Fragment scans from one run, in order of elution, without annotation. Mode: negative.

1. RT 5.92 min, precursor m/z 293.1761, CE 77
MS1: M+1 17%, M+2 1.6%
71.0141 6
192.1154 7
193.1593 4
220.1470 50
221.1549 100
236.1056 52

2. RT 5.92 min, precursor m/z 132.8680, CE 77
71.0138 3
95.1283 2
132.8681 100

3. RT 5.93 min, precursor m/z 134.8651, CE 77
54.5048 2
66.4441 2
95.7000 1
134.8657 100

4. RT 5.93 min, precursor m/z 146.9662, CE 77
61.9885 100
71.0505 24
117.8668 5

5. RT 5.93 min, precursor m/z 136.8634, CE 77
136.8629 12
137.1048 100

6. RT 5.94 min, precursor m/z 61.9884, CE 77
45.9935 7
61.9885 100

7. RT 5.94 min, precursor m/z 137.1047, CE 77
65.9133 1
137.1048 100

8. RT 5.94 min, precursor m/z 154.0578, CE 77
47.9995 100

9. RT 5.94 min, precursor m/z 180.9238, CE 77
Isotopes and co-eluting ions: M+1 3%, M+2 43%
55.9565 12
80.9718 10
83.0252 100
95.0452 10
109.9303 12

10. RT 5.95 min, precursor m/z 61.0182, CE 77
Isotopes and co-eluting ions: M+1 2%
61.0182 100

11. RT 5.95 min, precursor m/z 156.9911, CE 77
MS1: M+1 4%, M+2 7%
41.5089 6
43.3632 6
54.6044 6
59.0139 100
60.0675 5
76.3921 6
102.1536 5
155.1456 6

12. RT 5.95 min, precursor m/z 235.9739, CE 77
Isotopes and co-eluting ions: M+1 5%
59.0139 100
93.0965 6
132.1204 6
154.0573 5
177.0921 6

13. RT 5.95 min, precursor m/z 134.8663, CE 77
55.0585 2
134.8657 100

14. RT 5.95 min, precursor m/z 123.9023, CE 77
41.0146 7
66.4362 6
95.6564 7
116.3187 6
123.9024 100

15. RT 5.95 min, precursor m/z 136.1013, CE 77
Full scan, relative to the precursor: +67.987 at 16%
103.5295 16
136.1010 100

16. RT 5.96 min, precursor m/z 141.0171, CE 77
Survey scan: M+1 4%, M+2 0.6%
59.0139 100

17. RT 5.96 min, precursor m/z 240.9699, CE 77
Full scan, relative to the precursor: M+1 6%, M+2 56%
59.0140 100
108.4089 8
144.6279 8
175.5258 8

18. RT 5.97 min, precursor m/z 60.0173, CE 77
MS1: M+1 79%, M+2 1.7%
60.0173 100

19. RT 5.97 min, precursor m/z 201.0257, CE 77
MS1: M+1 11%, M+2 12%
59.0140 100
157.0360 7
201.0261 4

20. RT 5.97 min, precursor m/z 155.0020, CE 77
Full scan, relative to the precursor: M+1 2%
48.6235 73
64.0997 100
68.8200 78
125.0566 76
126.5352 89
139.6058 96

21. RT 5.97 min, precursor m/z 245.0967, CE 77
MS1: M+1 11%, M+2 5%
59.0141 100
130.0832 16
197.0934 32
231.2734 18

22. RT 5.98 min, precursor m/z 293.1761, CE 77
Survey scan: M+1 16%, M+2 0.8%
71.0142 5
192.1164 9
193.1606 7
220.1472 45
221.1549 100
236.1060 56

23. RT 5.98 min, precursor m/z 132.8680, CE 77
46.5522 2
71.0139 3
132.8681 100

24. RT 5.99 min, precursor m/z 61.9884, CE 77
45.9935 6
61.9885 100

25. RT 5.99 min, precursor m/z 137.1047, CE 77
93.0346 1
137.1048 100

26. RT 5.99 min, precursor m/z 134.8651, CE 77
40.6800 2
48.0584 2
77.2305 2
107.4068 2
134.8657 100

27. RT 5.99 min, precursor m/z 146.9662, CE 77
59.1234 8
60.5351 10
61.9884 100
71.0505 35
95.5745 9

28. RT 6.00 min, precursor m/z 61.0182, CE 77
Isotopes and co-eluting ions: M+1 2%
61.0182 100

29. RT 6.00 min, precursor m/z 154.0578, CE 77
47.9996 100

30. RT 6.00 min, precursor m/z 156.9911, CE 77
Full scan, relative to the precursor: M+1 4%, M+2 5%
53.9074 6
59.0140 100
151.0253 7

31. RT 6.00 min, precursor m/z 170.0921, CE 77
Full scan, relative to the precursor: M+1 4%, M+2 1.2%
72.0094 54
109.0755 20
153.0656 100
170.0919 60

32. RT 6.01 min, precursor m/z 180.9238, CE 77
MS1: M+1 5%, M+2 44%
54.0610 13
83.0252 100
88.9357 13
128.8734 14
143.9743 16
180.9245 24

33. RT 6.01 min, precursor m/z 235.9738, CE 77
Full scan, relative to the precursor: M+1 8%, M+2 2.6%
57.0787 6
59.0139 100
154.0575 7
177.0938 8
192.1157 12

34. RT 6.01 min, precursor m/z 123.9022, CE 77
91.0639 7
95.6068 6
123.9023 100

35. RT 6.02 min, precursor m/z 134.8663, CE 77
66.1145 2
70.6261 2
93.0869 2
134.8657 100

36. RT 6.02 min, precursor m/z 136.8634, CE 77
105.0534 6
136.8630 100

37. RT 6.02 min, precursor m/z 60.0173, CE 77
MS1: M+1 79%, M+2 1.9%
60.0173 100

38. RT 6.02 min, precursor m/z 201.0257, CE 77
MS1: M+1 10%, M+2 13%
59.0139 100
157.0357 6
201.0256 5

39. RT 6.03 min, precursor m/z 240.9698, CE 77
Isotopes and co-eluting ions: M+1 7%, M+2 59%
59.0140 100
62.4192 10
76.2454 7
108.1301 8

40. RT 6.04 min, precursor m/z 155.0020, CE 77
112.9417 92
121.1865 100

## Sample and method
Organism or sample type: Escherichia coli
Instrument: Thermo Orbitrap Exploris 240
Sample: dose: 4x MIC; material: bacterial cell pellet; strain: clinical isolate; time: 4 h
Data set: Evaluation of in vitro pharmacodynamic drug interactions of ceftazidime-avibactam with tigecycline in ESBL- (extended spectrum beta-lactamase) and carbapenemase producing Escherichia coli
